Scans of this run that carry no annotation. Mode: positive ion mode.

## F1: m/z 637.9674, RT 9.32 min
115.111 999
117.089 561
173.154 550
637.974 461
233.179 449
272.200 438
226.952 380
164.931 368
626.954 356
270.219 337
635.486 321
386.265 302
166.918 279
158.966 271
177.159 271
231.160 271
232.192 252
348.276 252
175.137 248
337.275 240
635.539 240
241.195 236

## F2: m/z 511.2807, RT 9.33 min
142.939 999
142.955 639
465.797 621
283.214 540
181.981 504
216.921 504
263.010 486
189.031 423
462.418 423
190.900 405
426.783 405
285.911 396
331.181 396
285.877 387
344.941 378
496.513 369
508.460 369
496.460 360
241.217 351
269.863 351
280.877 351
341.156 342

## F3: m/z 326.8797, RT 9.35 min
90.976 999
158.964 459
120.990 304
99.984 277
113.005 272
261.905 232
325.343 232
184.891 223
279.903 200
228.887 195
311.186 191
204.855 173
273.182 168
283.098 168
305.868 154
266.258 145
264.819 114
307.198 82
286.308 73
282.887 64
214.105 54

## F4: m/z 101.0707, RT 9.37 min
101.071 999

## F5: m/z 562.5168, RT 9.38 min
562.515 999
158.965 494
545.510 488
280.263 482
545.623 470
226.949 399
262.253 392
324.286 387
220.136 380
382.770 380
263.235 339
95.084 333
358.964 333
453.308 303
402.758 297
284.833 285
358.772 280
240.264 274
179.912 268
257.173 262
258.881 262
450.367 262

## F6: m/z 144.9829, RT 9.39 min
144.980 999
121.967 833
103.954 379
131.959 379
103.922 234
104.042 202
123.960 170
122.946 67

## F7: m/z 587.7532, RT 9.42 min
459.337 999
214.151 912
185.138 875
551.419 826
359.273 813
302.702 764
328.773 764
396.792 764
425.832 764
206.009 752
243.166 752
273.182 740
347.279 715
369.893 715
272.844 691
80.952 678
249.155 666
500.727 666
584.470 641
184.976 629
524.440 616
584.422 604

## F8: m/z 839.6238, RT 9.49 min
737.483 999
117.092 822
146.099 690
203.132 610
175.131 601
195.154 592
793.329 583
837.846 583
226.955 566
221.137 539
300.907 530
283.255 521
753.047 513
821.567 486
837.950 486
115.071 477
244.181 477
233.183 469
557.406 469
758.041 469
795.565 469
622.419 460

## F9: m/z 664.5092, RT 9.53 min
231.199 999
115.112 941
291.233 735
173.152 698
175.134 629
226.960 592
656.022 592
664.504 523
117.092 513
283.265 491
269.249 433
326.879 428
175.152 418
101.096 402
301.218 396
214.149 386
185.134 380
243.181 380
135.101 375
274.183 360
168.046 349
394.306 349

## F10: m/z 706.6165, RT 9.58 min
283.261 999
255.229 683
706.618 675
242.841 211
670.982 185
652.430 179
206.903 176
317.201 174
369.351 171
284.823 165
333.969 159
538.089 159
209.125 154
300.899 154
373.945 151
269.251 148
285.270 148
147.125 145
269.275 142
256.233 137
216.927 134
158.962 131

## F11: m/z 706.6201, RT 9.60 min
283.264 999
255.233 449
706.618 434
269.254 337
284.266 266
256.233 256
210.805 216
286.016 159
184.892 154
281.241 152
216.006 150
412.867 150
241.109 142
245.151 142
320.321 142
178.087 135
261.112 135
432.892 135
473.168 133
233.175 123
374.884 123
460.066 123

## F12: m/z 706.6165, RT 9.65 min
283.264 999
255.231 471
706.610 371
269.246 338
284.811 326
256.239 302
540.740 284
281.253 281
284.266 272
336.937 184
374.303 175
425.320 175
380.316 166
216.921 151
571.785 151
537.707 148
703.509 148
345.334 145
315.183 139
184.886 136
655.481 136
270.256 133

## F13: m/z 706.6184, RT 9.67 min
706.620 999
255.230 516
283.266 490
704.460 240
281.238 223
330.231 216
402.292 213
295.900 210
312.950 210
569.406 203
269.251 196
315.187 196
669.990 196
123.118 190
184.891 190
284.273 190
353.218 190
117.091 183
344.787 180
132.992 176
471.863 176
159.047 170

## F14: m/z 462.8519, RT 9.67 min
158.967 999
228.109 532
254.829 524
90.975 500
226.949 491
346.872 483
294.936 451
301.801 411
447.389 411
170.965 395
437.367 395
419.213 370
418.798 362
421.438 354
293.116 346
282.821 290
326.891 282
132.992 242
127.145 201
113.126 185
227.119 145
390.203 145

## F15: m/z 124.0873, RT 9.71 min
124.088 999
105.953 85

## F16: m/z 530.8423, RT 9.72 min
226.957 999
493.464 601
513.626 601
210.923 583
117.103 575
171.140 530
223.096 504
293.873 486
463.810 486
201.111 460
337.116 451
242.848 442
283.273 433
337.953 424
271.258 416
362.923 398
352.800 389
206.895 380
296.869 362
419.291 362
227.959 354
268.944 354

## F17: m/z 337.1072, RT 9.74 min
337.107 999
135.006 418
275.273 363
189.114 327
197.056 327
185.894 309
184.894 291
302.796 194
162.901 109

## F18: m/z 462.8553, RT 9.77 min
226.955 999
158.964 463
222.897 310
90.979 302
163.094 302
98.985 264
347.788 255
200.965 251
419.160 242
107.963 234
308.898 230
393.052 221
394.898 213
183.204 196
394.780 191
449.406 179
399.363 174
227.950 162
295.972 162
342.882 162
200.858 149
461.254 149

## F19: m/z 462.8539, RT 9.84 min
226.951 999
350.991 387
90.979 370
227.956 268
195.132 251
184.209 247
215.063 217
227.983 213
423.375 204
420.096 196
82.988 191
235.985 191
352.807 187
460.344 187
158.962 183
97.101 162
256.972 162
388.085 153
160.077 149
271.084 149
397.315 145
326.876 136

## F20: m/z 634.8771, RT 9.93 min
226.952 999
362.927 828
430.916 641
566.904 504
158.965 358
498.905 353
304.046 338
362.063 313
252.874 274
590.744 255
90.973 250
203.957 245
285.814 245
439.806 245
457.316 240
586.644 240
333.900 225
609.738 225
227.953 220
233.023 220
294.970 215
604.335 215

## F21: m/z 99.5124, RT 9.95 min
88.022 999
98.007 904
97.010 856
97.030 571
79.022 476
88.005 408
87.001 333
84.943 272

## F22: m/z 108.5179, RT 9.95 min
98.013 999
106.018 114
79.883 108
86.027 106
100.034 97
88.006 96
89.956 94
100.017 91
88.028 86
97.008 78
96.011 77
98.061 75
89.008 71
90.947 34
98.134 24
98.039 22

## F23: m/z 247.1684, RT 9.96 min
124.089 999
211.932 703
225.943 601
232.174 592
202.025 546
189.111 490
201.881 490
224.994 490
124.068 462
210.934 444
238.029 444
165.116 416
176.979 416
199.993 416
190.985 407
125.091 389
242.206 370
205.992 333
243.842 314
150.103 296
140.948 278
206.983 240

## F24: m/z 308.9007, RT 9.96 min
308.903 999
228.875 330
258.871 320
158.964 311
276.870 287
262.880 272
306.895 268
211.939 263
306.919 263
283.901 258
218.866 253
198.940 229
255.969 229
220.868 220
297.235 205
90.977 196
245.958 191
268.921 191
269.916 191
278.879 191
284.924 191
286.924 191

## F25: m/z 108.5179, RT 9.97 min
98.013 999
90.947 264
87.003 252
97.011 228
106.017 202
100.011 141
96.015 129
89.009 112
99.958 108
88.004 105
99.010 97
105.019 84
98.858 66
100.071 62

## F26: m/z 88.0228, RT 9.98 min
88.023 999
79.018 536

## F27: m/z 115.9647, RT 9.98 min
115.965 999
105.516 520
103.506 512
83.536 487
108.523 455
108.586 106
83.572 81

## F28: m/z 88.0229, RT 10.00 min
86.010 999
74.939 900
79.014 647

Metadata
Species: Homo sapiens
Mass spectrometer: maXis
Clinical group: healthy
Treatment: common beauty products applied
Material: skin swab, Foot
Method: C18 positive ESI, maXis Q-TOF
Time: week 6.5
Data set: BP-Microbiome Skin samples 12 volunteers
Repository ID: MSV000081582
